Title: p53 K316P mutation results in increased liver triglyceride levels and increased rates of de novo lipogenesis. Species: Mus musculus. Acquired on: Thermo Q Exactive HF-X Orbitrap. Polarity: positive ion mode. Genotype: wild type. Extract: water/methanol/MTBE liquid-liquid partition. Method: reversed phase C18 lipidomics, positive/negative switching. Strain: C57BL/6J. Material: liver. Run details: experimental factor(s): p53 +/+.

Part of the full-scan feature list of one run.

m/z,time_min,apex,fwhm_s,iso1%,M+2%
258.110,1.11,9.7e6,7,9,-
203.053,1.11,3.2e6,5,-,-
365.106,1.11,2.2e6,5,14,-
527.159,1.11,1.8e6,5,-,-
689.211,1.11,1.1e6,5,-,-
440.139,1.11,1.1e6,5,-,-
261.144,1.11,7.9e5,5,-,-
307.044,1.14,1.2e7,4,11,-
204.123,1.14,8.6e6,8,10,-
462.267,1.14,5.5e6,7,29,-
480.278,1.14,4.6e6,7,28,-
496.273,1.14,1.8e6,5,26,-
248.149,1.14,1.7e6,5,-,-
538.281,1.14,1.6e6,7,33,-
280.092,1.14,1.4e6,6,-,-
230.096,1.14,1.1e6,7,-,-
268.052,1.14,1.1e6,4,-,-
498.289,1.14,9.7e5,7,36,-
478.262,1.14,9.2e5,7,32,-
218.139,1.14,8.8e5,7,-,-
533.326,1.14,7.8e5,5,-,-
292.202,1.14,7.2e5,8,-,-
304.176,1.14,5.7e5,7,-,-
460.252,1.14,5.6e5,7,-,-
456.113,1.16,1.7e6,7,20,-
554.256,1.16,1.7e6,6,26,-
209.126,1.16,1.2e6,6,-,-
232.154,1.16,1.1e6,8,-,-
266.136,1.16,1.0e6,6,-,-
460.379,1.16,1.0e6,8,34,-
576.238,1.16,9.4e5,6,-,-
210.110,1.16,7.8e5,14,-,-
462.394,1.16,7.1e5,10,-,-
261.131,1.16,6.1e5,8,-,-
458.363,1.16,5.9e5,25,-,-
219.027,1.16,5.6e5,6,-,-
296.066,1.18,3.8e6,8,-,-
432.384,1.18,8.5e5,8,-,-
282.110,1.18,7.7e5,10,-,-
201.934,1.18,7.1e5,8,-,-
